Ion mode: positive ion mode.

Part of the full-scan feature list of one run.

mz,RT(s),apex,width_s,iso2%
102.519,728,8.1e0,5,-
109.018,728,7.1e0,4,-
109.522,728,7.1e0,5,-
149.955,729,2.2e1,6,-
139.022,729,1.4e1,8,-
101.504,729,8.2e0,4,-
493.346,730,1.1e1,6,-
286.915,730,1.4e1,3,-
201.003,730,1.1e1,6,-
113.015,732,3.5e1,5,-
101.511,732,1.4e1,4,-
110.520,733,1.5e1,7,-
101.076,734,2.3e1,4,-
124.963,734,1.0e1,3,-
109.023,734,1.0e1,4,-
113.018,735,3.8e1,5,-
537.303,735,1.0e1,5,-
111.522,735,6.2e1,5,-
142.999,735,1.6e1,4,-
405.275,736,9.1e0,5,-
172.975,737,1.9e1,4,-
100.014,737,2.0e1,9,-
201.010,737,1.0e1,4,-
154.978,738,6.5e1,2,-
156.977,738,2.0e1,3,-
140.956,739,3.8e1,4,-
112.515,739,2.6e1,4,-
245.867,739,9.1e0,3,-
101.075,740,3.3e1,3,-
225.004,740,1.7e1,3,-
223.990,741,7.7e1,6,-
125.959,741,1.0e1,5,-
140.993,742,4.2e1,5,-
113.967,742,3.5e1,26,-
171.988,742,1.4e1,5,-
110.963,742,7.1e0,4,-
144.979,742,1.8e1,5,-
111.520,743,5.4e1,3,-
130.971,743,2.7e1,4,-
113.016,743,3.2e1,10,-
195.999,744,3.7e1,3,-
129.035,744,1.2e1,5,-
101.073,744,3.0e1,4,-
112.970,744,7.3e0,3,-
143.964,745,5.8e1,11,-
354.949,745,5.1e0,4,-
223.990,745,6.9e1,2,-
100.017,745,1.4e1,3,-
124.968,745,1.2e1,7,-
119.013,746,1.1e1,5,-
142.988,746,1.9e1,7,-
172.984,746,1.6e1,4,-
241.889,747,4.1e1,5,-
115.966,748,1.0e1,5,-
195.997,748,3.8e1,5,-
130.968,748,3.4e1,11,-
101.070,749,3.0e1,8,-
139.986,749,3.9e1,6,-
154.007,750,7.9e0,6,-
126.975,751,1.6e1,5,-
159.965,751,1.7e1,8,-
102.090,751,8.1e0,6,-
111.524,752,6.4e1,12,-
154.974,752,6.4e1,3,-
112.519,752,4.0e1,27,-
149.017,752,7.1e0,5,-
100.507,752,5.1e1,5,-
185.995,752,1.8e1,5,-
153.989,752,1.8e1,3,-
199.991,752,1.3e1,3,-
128.949,753,1.6e1,4,-
313.891,753,1.3e1,6,-
108.018,753,1.3e1,4,-
147.962,753,1.0e1,4,-
145.954,754,2.6e1,5,-
102.508,754,5.7e0,6,-
100.005,755,1.0e1,4,-
146.981,755,1.0e1,5,-
141.957,755,7.5e1,6,-
108.968,755,9.1e0,5,-
130.974,756,3.2e1,8,-
125.965,756,1.7e1,3,-
110.517,756,1.2e1,6,-
193.013,757,9.6e0,3,-
137.965,757,1.4e1,4,-
101.513,757,7.1e0,6,-
108.018,758,1.6e1,3,-
270.902,758,9.3e0,4,-
149.988,759,1.7e1,5,-
143.964,760,6.6e1,4,-
139.989,760,4.6e1,10,-
429.321,761,4.3e1,5,-
111.524,761,6.8e1,11,-
101.071,762,3.6e1,6,-
171.990,762,1.1e1,3,-
112.521,763,4.3e1,5,-
178.991,763,1.0e1,5,-
101.507,763,1.0e1,4,-
128.954,764,1.8e1,5,-
146.977,765,7.1e0,5,-
167.005,765,6.2e0,6,-
140.953,765,2.8e1,6,-
101.011,765,8.3e0,8,-
195.999,766,4.6e1,4,-
126.989,767,9.2e0,3,-
109.520,767,9.1e0,4,-
176.977,768,9.1e0,6,-
101.084,769,1.5e1,5,-
181.987,769,1.1e1,3,-
239.878,769,7.1e0,5,-
110.520,769,1.6e1,5,-
313.893,769,1.4e1,7,-
221.984,769,6.1e0,5,-
165.987,770,4.6e1,5,-
139.027,770,1.1e1,5,-
114.013,770,1.0e1,8,-
101.509,770,9.8e0,4,-
139.989,770,4.6e1,4,-
140.953,770,2.7e1,3,-
131.546,770,4.1e0,4,-
152.987,771,1.0e1,4,-
113.018,771,4.8e1,31,-
112.520,771,4.0e1,7,-
119.012,771,1.5e1,5,-
102.505,771,7.7e0,7,-
113.969,772,2.7e1,4,-
430.297,772,1.3e1,5,-
142.990,772,1.6e1,7,-
236.938,772,9.1e0,3,-
159.967,773,1.5e1,5,-
153.971,773,2.9e1,4,-
139.026,774,8.4e0,4,-
141.961,774,8.2e1,7,-
183.974,775,1.6e1,3,-
155.970,775,1.2e1,8,-
129.031,775,6.4e0,4,-
128.950,776,1.1e1,4,-
101.506,776,7.1e0,5,-
100.012,776,1.9e1,6,-
101.017,777,1.0e1,4,-
111.522,777,7.5e1,10,-
156.995,778,1.2e1,3,-
154.970,778,7.3e1,4,-
341.262,778,3.0e1,2,-
126.972,779,1.8e1,5,-
873.587,779,1.6e1,3,-
140.991,779,3.4e1,4,-
102.510,779,8.1e0,7,-
130.977,780,2.1e1,5,-
128.963,780,1.3e1,6,-
114.016,780,1.1e1,3,-
180.959,780,6.5e0,4,-
112.519,780,4.3e1,4,-
429.308,780,3.1e1,3,-
201.009,780,1.2e1,5,-
101.009,781,8.9e0,7,-
101.070,781,2.8e1,4,-
119.015,782,1.2e1,2,-
154.974,782,7.0e1,3,-
195.999,782,4.7e1,10,-
147.959,783,1.4e1,5,-
125.968,783,2.6e1,5,-
110.524,783,1.9e1,3,-
109.516,783,7.4e0,5,-
201.013,784,7.1e0,4,-
143.966,785,6.6e1,4,-
896.505,785,1.4e1,3,-
551.390,785,1.1e1,4,-
568.592,785,5.1e0,3,-
111.521,787,7.5e1,13,-
183.978,787,2.3e1,5,-
142.996,787,1.8e1,7,-
101.042,787,6.5e0,6,-
165.985,788,4.6e1,10,-
144.981,788,2.2e1,9,-
100.019,788,1.3e1,3,-
639.462,788,1.3e1,4,-
124.967,788,1.1e1,4,-
140.954,789,3.1e1,6,-
110.522,789,1.1e1,7,-
284.902,789,2.1e1,4,-
112.519,790,4.7e1,9,-
119.012,790,1.4e1,7,-
128.955,790,1.6e1,7,-
130.970,791,1.6e1,3,-
108.030,791,1.3e1,5,-
115.967,791,1.3e1,4,-
101.008,791,1.2e1,4,-
181.977,791,1.0e1,5,-
114.025,791,8.0e0,5,-
241.894,792,3.5e1,5,-
100.014,792,2.1e1,5,-
147.960,792,1.1e1,4,-
196.002,793,4.2e1,4,-
158.967,794,7.8e1,6,-
137.969,794,1.5e1,5,-
450.368,794,5.1e0,6,-
112.523,795,4.8e1,8,-
102.029,795,1.1e1,3,-
108.963,796,6.3e0,5,-
141.963,797,8.5e1,4,-
113.966,798,2.6e1,9,-
146.979,798,1.2e1,5,-
534.500,798,8.1e0,7,-
140.957,798,3.2e1,3,-
243.890,798,2.8e1,5,-
142.994,798,2.0e1,7,-
154.974,799,7.2e1,5,-
158.965,799,6.6e1,4,-
131.532,800,6.3e0,5,-
143.959,801,6.7e1,3,-
158.967,801,7.1e1,4,-
100.021,801,1.5e1,4,-
124.957,801,1.3e1,3,-
113.018,802,4.9e1,3,-
112.516,802,3.8e1,3,-
144.984,803,2.7e1,8,-
437.380,803,6.1e0,4,-
201.008,803,6.1e0,4,-
101.011,803,1.2e1,3,-
111.765,803,6.7e0,3,-
101.069,804,2.8e1,3,-
130.972,804,1.8e1,5,-
444.340,804,9.1e0,4,-
114.015,805,1.1e1,5,-
634.604,805,8.1e0,5,-
100.013,805,2.0e1,6,-
450.481,805,5.1e0,3,-
137.980,806,7.0e0,3,-
101.074,806,3.9e1,5,-
156.982,806,1.4e1,4,-
594.619,806,8.1e0,6,-
108.021,807,1.3e1,8,-
143.963,807,7.2e1,6,-
115.961,807,1.5e1,6,-
158.963,808,6.3e1,8,-
113.967,808,2.4e1,8,-
286.899,808,1.7e1,6,-
221.984,808,6.5e0,4,-
126.972,809,1.4e1,6,-
101.507,810,1.0e1,9,-
141.965,810,8.5e1,4,-
144.990,810,1.7e1,5,-
602.623,812,6.3e0,4,-
130.973,812,1.0e1,4,-
154.973,813,6.5e1,14,-
112.516,813,4.6e1,6,-
153.981,813,2.6e1,5,-
241.883,814,4.3e1,5,-
149.976,814,1.7e1,4,-
140.997,814,5.7e1,9,-
399.283,815,1.1e1,4,-
100.012,816,1.6e1,12,-
438.400,816,1.1e1,5,-
113.962,817,2.5e1,9,-
159.965,817,8.8e0,5,-
165.988,817,2.9e1,5,-
114.015,817,1.4e1,10,-
225.012,818,1.9e1,3,-
617.612,818,1.0e1,5,-
531.348,818,6.1e0,3,-
282.910,818,2.3e1,3,-
306.900,819,8.5e0,5,-
166.974,820,1.4e1,5,-
110.522,820,1.3e1,4,-
466.427,820,1.3e1,4,-
103.956,820,6.1e0,7,-
138.973,820,8.1e0,5,-
145.976,821,1.1e1,3,-
552.624,821,8.9e0,4,-
139.988,821,5.7e1,6,-
144.991,821,3.2e1,4,-
256.911,821,1.3e1,3,-
151.985,821,1.1e1,4,-
155.972,822,1.3e1,5,-
492.495,823,7.3e0,3,-
154.971,823,6.3e1,4,-
582.592,823,1.3e1,4,-
143.961,824,6.8e1,9,-
130.971,824,9.1e0,4,-
245.878,825,1.4e1,3,-
158.966,825,5.6e1,14,-
145.953,825,3.1e1,5,-
462.397,825,1.2e1,2,-
560.532,825,1.0e1,7,-
143.964,826,6.4e1,6,-
313.891,826,1.8e1,8,-
593.572,826,7.1e0,4,-
510.475,827,1.7e1,4,-
490.433,827,1.4e1,6,-
544.452,827,8.1e0,5,-
100.018,828,2.5e1,5,-
113.967,828,2.4e1,5,-
178.986,828,8.3e0,4,-
140.987,828,4.6e1,4,-
125.972,828,1.5e1,5,-
137.963,828,1.2e1,3,-
187.966,829,8.1e0,4,-
707.463,830,1.7e1,5,-
245.883,830,1.5e1,4,-
119.018,830,1.2e1,5,-
531.388,831,1.2e1,3,-
112.516,832,4.5e1,8,-
586.483,832,4.1e0,3,-
707.534,832,1.9e1,6,-
101.521,832,9.4e0,7,-
533.466,832,7.1e0,6,-
385.316,833,1.6e1,3,-
110.522,833,1.3e1,4,-
618.432,833,6.1e0,4,-
751.519,833,2.0e1,5,-
109.024,833,7.1e0,4,-
137.969,834,1.7e1,4,-
482.447,834,1.3e1,5,-
450.406,834,1.2e1,5,-
588.540,834,9.5e0,4,-
111.524,835,8.3e1,15,-
195.997,835,3.6e1,7,-
113.966,835,2.0e1,6,-
143.964,836,7.5e1,7,-
188.978,836,2.0e1,5,-
568.560,836,1.3e1,4,-
119.013,836,9.1e0,3,-
141.968,836,7.7e1,4,-
531.345,836,1.1e1,3,-
140.997,837,6.7e1,9,-
108.017,837,1.0e1,3,-
584.500,837,8.1e0,3,-
111.520,838,7.5e1,7,-
101.017,838,1.4e1,3,-
224.986,839,2.4e1,5,-
480.435,839,1.6e1,6,-
108.024,840,8.4e0,4,-
154.976,840,5.0e1,17,-
464.452,840,1.8e1,5,-
113.019,841,4.3e1,4,-
426.409,842,1.8e1,5,-
188.983,843,1.6e1,5,-
510.511,843,1.5e1,4,-
101.076,843,4.2e1,4,-
274.844,844,9.1e0,4,-
143.961,845,7.3e1,5,-
110.517,845,1.5e1,5,-
596.571,845,1.3e1,3,-
114.018,845,1.8e1,3,-
592.668,845,7.3e0,4,-
113.958,846,1.6e1,6,-
101.072,846,4.7e1,17,-
443.333,846,4.0e1,5,-
158.968,847,5.6e1,5,-
550.531,847,2.1e1,5,-
100.510,847,7.4e1,113,-
140.959,847,1.8e1,4,-
125.962,848,1.3e1,6,-
144.981,849,2.3e1,11,-
145.953,849,3.9e1,4,-
438.373,849,1.2e1,5,-
658.627,850,1.4e1,5,-
112.515,850,4.3e1,4,-
506.475,850,1.7e1,4,-
125.973,851,1.5e1,4,-
100.016,852,1.9e1,6,-
572.512,852,1.0e1,3,-
355.299,852,2.7e1,7,-
617.424,852,1.2e1,3,-
102.031,852,8.1e0,3,-
354.929,853,2.0e1,5,-
101.514,853,1.1e1,4,-
440.411,853,1.5e1,4,-
139.990,854,5.7e1,7,-
113.016,854,4.7e1,22,-
384.698,854,1.6e1,2,-
145.955,855,4.1e1,9,-
111.523,856,8.4e1,15,-
549.419,856,3.5e1,4,-
582.649,856,1.4e1,3,-
564.541,857,3.2e1,5,-
470.462,857,1.9e1,3,-
384.682,857,1.1e1,4,-
101.506,857,8.2e0,5,-
144.987,857,3.2e1,5,-
143.965,858,7.0e1,4,-
139.995,860,6.1e1,4,-
158.968,860,3.7e1,3,-
617.412,860,2.6e1,4,-
444.343,860,2.1e1,5,-
536.593,860,8.1e0,4,-
440.413,861,1.7e1,3,-
618.626,862,2.1e1,3,-
185.997,862,2.5e1,3,-
113.016,863,4.3e1,5,-
111.521,863,7.9e1,8,-
534.522,863,2.9e1,5,-
221.995,864,1.1e1,6,-
101.070,864,4.8e1,8,-
224.997,864,3.7e1,7,-
510.543,864,1.4e1,6,-
547.467,865,1.2e1,6,-
143.965,865,6.9e1,4,-
484.491,865,2.2e1,7,-
